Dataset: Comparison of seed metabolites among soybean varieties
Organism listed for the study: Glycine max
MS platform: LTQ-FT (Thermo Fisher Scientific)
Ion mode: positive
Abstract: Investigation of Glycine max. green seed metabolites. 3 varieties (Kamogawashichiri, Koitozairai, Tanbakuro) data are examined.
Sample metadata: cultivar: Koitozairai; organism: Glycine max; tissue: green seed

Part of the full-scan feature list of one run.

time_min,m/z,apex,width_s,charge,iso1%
0.24,378.016,1.8e3,21,-,-
0.33,266.234,2.1e3,10,-,-
0.33,1119.778,1.9e3,89,-,-
0.33,266.237,7.6e2,46,-,-
0.42,249.206,2.1e3,22,-,-
0.42,266.227,7.4e2,30,-,-
0.56,224.187,1.3e3,19,-,-
0.56,641.272,8.2e2,27,-,-
0.64,376.019,2.0e3,55,-,-
0.69,811.920,2.6e3,74,-,-
0.69,378.016,1.9e3,70,-,-
0.69,607.264,1.1e3,44,-,-
0.69,1102.583,9.0e2,31,-,-
0.69,1134.749,8.5e2,40,-,-
0.73,1118.772,3.3e3,87,-,-
0.73,608.274,1.5e3,38,-,-
0.73,117.589,7.4e2,48,-,-
0.78,391.285,2.9e3,270,-,-
0.78,469.354,2.3e3,77,-,-
0.78,249.206,1.7e3,28,-,-
0.78,266.228,7.2e2,25,-,-
0.82,266.233,2.9e3,8,-,-
0.82,611.289,1.1e3,62,-,-
0.87,379.043,1.2e3,27,-,-
0.87,563.331,1.1e3,36,-,-
0.87,198.186,1.0e3,16,-,-
0.91,266.232,2.3e3,57,-,-
0.91,1494.748,1.2e3,47,-,-
0.96,377.042,1.5e3,71,-,-
0.96,810.394,1.4e3,100,-,-
0.96,376.032,1.3e3,187,-,-
0.96,1123.702,9.1e2,23,-,-
0.96,470.358,7.4e2,51,-,-
1.16,405.448,7.7e2,77,-,-
1.20,540.947,1.6e3,86,-,-
1.20,308.001,8.0e2,26,-,-
1.30,236.184,1.6e3,71,-,-
1.30,224.186,1.1e3,22,-,-
1.30,379.045,8.7e2,16,-,-
1.34,235.177,1.9e3,52,-,-
1.34,376.019,1.8e3,28,-,-
1.34,249.206,1.4e3,150,-,-
1.34,541.283,1.1e3,22,-,-
1.34,1120.784,8.9e2,55,-,-
1.34,625.264,7.7e2,43,-,-
1.43,405.454,7.8e2,35,-,-
1.43,641.272,7.8e2,37,-,-
1.52,380.032,5.7e3,76,-,-
1.58,267.236,7.7e2,24,-,-
1.72,607.266,7.9e2,39,-,-
1.77,378.016,1.3e3,83,-,-
1.77,405.197,1.1e3,54,-,-
1.77,377.043,9.3e2,36,-,-
1.77,236.186,7.5e2,35,-,-
1.87,376.019,1.5e3,40,-,-
1.97,266.233,1.8e3,45,-,-
2.19,810.898,1.0e3,16,2,59
2.29,235.180,6.3e3,46,-,-
2.29,436.343,7.9e2,96,-,-
2.38,198.185,7.8e2,40,-,-
2.54,1494.773,8.6e2,52,-,-
2.65,198.185,7.1e2,22,-,-
2.85,266.233,1.1e3,44,-,-
2.85,198.185,7.2e2,43,-,-
3.05,379.039,1.7e3,50,-,-
3.05,541.280,7.6e2,46,-,-
3.11,376.019,1.3e3,90,-,-
3.16,810.896,1.2e3,46,-,-
3.21,235.182,6.0e3,12,-,-
3.26,324.207,7.3e2,56,-,-
3.31,380.032,5.2e3,40,-,-
3.37,611.288,8.9e2,135,-,-
3.52,436.343,8.8e2,65,-,-
3.63,249.206,1.1e3,50,-,-
3.63,266.233,7.7e2,16,-,-
3.68,380.032,4.8e3,89,-,-
3.68,469.354,1.4e3,110,-,-
3.73,810.396,1.3e3,76,2,90
3.73,552.355,8.6e2,156,-,-
3.98,235.182,5.3e3,12,1,13
3.98,378.016,1.2e3,16,-,-
4.04,324.207,7.9e2,57,-,-
4.15,376.019,1.2e3,22,-,-
4.20,551.854,1.8e3,69,-,-
4.25,377.041,9.6e2,88,-,-
4.30,1119.695,1.2e3,48,-,-
4.30,541.282,7.8e2,66,-,-
4.30,405.197,7.8e2,106,-,-
4.35,379.039,1.8e3,53,-,-
4.50,198.186,7.5e2,34,-,-
4.60,436.343,1.1e3,25,-,-
4.67,235.181,5.8e3,51,-,-
4.67,304.641,9.3e2,149,-,-
4.83,562.315,2.2e3,13,-,-
4.86,265.009,2.4e3,21,-,-
4.93,265.006,3.8e3,18,-,-
4.97,235.182,4.5e3,18,-,-
4.97,242.000,3.0e3,18,-,-
4.97,197.037,1.7e3,17,-,-
5.00,265.011,5.9e3,14,-,-
5.00,423.955,5.0e3,14,-,-
5.00,609.310,2.5e3,18,-,-
5.00,192.057,2.1e3,16,-,-
5.00,242.001,1.7e3,12,-,-
5.03,267.013,4.0e3,16,-,-
5.03,192.064,3.7e3,14,-,-
5.03,425.953,3.5e3,18,-,-
5.03,169.046,3.3e3,16,-,-
5.03,265.021,3.2e3,14,-,-
5.03,562.349,2.2e3,33,-,-
5.03,378.016,2.0e3,21,-,-
5.06,1494.802,4.2e3,16,-,-
5.06,265.018,3.3e3,21,-,-
5.06,169.046,3.3e3,14,-,-
5.06,609.267,2.4e3,123,-,-
5.06,235.177,2.2e3,23,-,-
5.10,192.059,2.5e3,23,-,-
5.10,562.315,2.3e3,9,-,-
5.17,1118.727,4.9e3,17,1,59
5.17,811.921,1.3e3,14,-,-
5.31,391.284,2.8e3,14,-,-
5.31,1101.613,1.8e3,11,1,67
5.31,1101.746,1.8e3,17,-,-
5.31,376.019,1.0e3,14,-,-
5.36,811.419,3.4e3,20,-,-
5.36,376.028,1.6e3,12,-,-
5.36,810.441,1.1e3,14,-,-
5.36,235.177,1.0e3,15,-,-
5.36,380.038,1.0e3,15,-,-
5.36,380.023,8.4e2,12,-,-
5.36,810.462,7.2e2,14,-,-
5.41,235.181,4.7e3,14,-,-
5.41,235.183,1.0e3,24,-,-
5.46,1139.615,6.3e3,28,1,66
5.46,1139.744,4.1e3,28,1,88
5.46,287.162,2.8e3,26,-,-
5.50,526.758,2.1e3,13,-,-
5.54,1139.701,5.3e3,31,1,79
5.54,1139.566,3.8e3,26,1,74
5.54,878.674,2.1e3,11,-,-
5.54,710.705,1.8e3,11,-,-
5.58,630.689,3.8e3,15,-,-
5.58,628.666,2.0e3,13,-,-
5.58,794.664,1.5e3,13,-,-
5.61,1048.499,4.2e3,11,-,-
5.61,669.672,3.9e3,11,-,-
5.61,168.930,3.4e3,8,-,-
5.61,584.713,2.6e3,13,-,-
5.61,429.241,2.4e3,24,-,-
5.61,668.673,2.2e3,11,-,-
5.61,1139.782,2.1e3,24,1,73
5.61,712.618,1.6e3,8,-,-
5.61,1143.659,1.3e3,18,-,-
5.65,376.807,5.8e3,13,-,-
5.65,292.845,5.0e3,15,-,-
5.65,1046.500,4.0e3,13,-,-
5.65,290.842,3.6e3,11,-,-
5.65,374.799,3.1e3,11,-,-
5.65,374.814,2.8e3,11,-,-
5.65,208.884,2.6e3,11,-,-
5.65,544.741,2.3e3,11,-,-
5.65,626.665,2.2e3,8,-,-
5.65,206.882,1.7e3,15,-,-
5.68,458.785,3.3e3,11,-,-
5.68,206.888,2.3e3,8,-,-
5.83,376.038,6.4e3,21,-,-
5.88,378.035,3.8e3,25,-,-
5.88,376.028,1.5e3,44,-,-
5.88,810.444,1.0e3,10,-,-
5.92,235.180,4.3e3,26,-,-
5.92,610.257,1.3e3,14,-,-
5.99,1103.705,2.0e3,63,-,-
6.03,148.061,3.3e3,11,-,-
6.03,148.057,2.3e3,11,-,-
6.11,810.872,1.2e3,38,-,-
6.14,814.216,5.6e3,7,-,-
6.14,814.193,5.4e3,9,-,-
6.14,455.116,4.4e3,12,-,-
6.14,1494.806,2.3e3,33,-,-
6.18,434.188,3.9e3,10,-,-
6.18,705.152,3.1e3,10,-,-
6.18,490.195,1.4e3,17,-,-
6.22,381.079,5.1e3,10,-,-
6.22,505.159,4.3e3,8,-,-
6.22,505.142,2.9e3,8,-,-
6.22,609.255,2.1e3,40,-,-
6.22,490.144,1.5e3,13,-,-
6.26,610.285,3.5e3,36,-,-
6.26,1026.375,3.5e3,10,-,-
6.26,1102.748,1.0e3,17,-,-
6.31,490.160,2.7e3,17,-,-
6.35,1139.654,5.2e3,12,1,80
6.35,832.293,4.7e3,12,-,-
6.35,378.035,4.5e3,51,-,-
6.35,381.085,3.9e3,37,-,-
6.35,1118.725,3.4e3,12,-,-
6.35,381.059,2.2e3,27,-,-
6.35,190.537,1.4e3,29,-,-
6.35,810.373,1.3e3,13,-,-
6.35,649.162,1.1e3,21,-,-
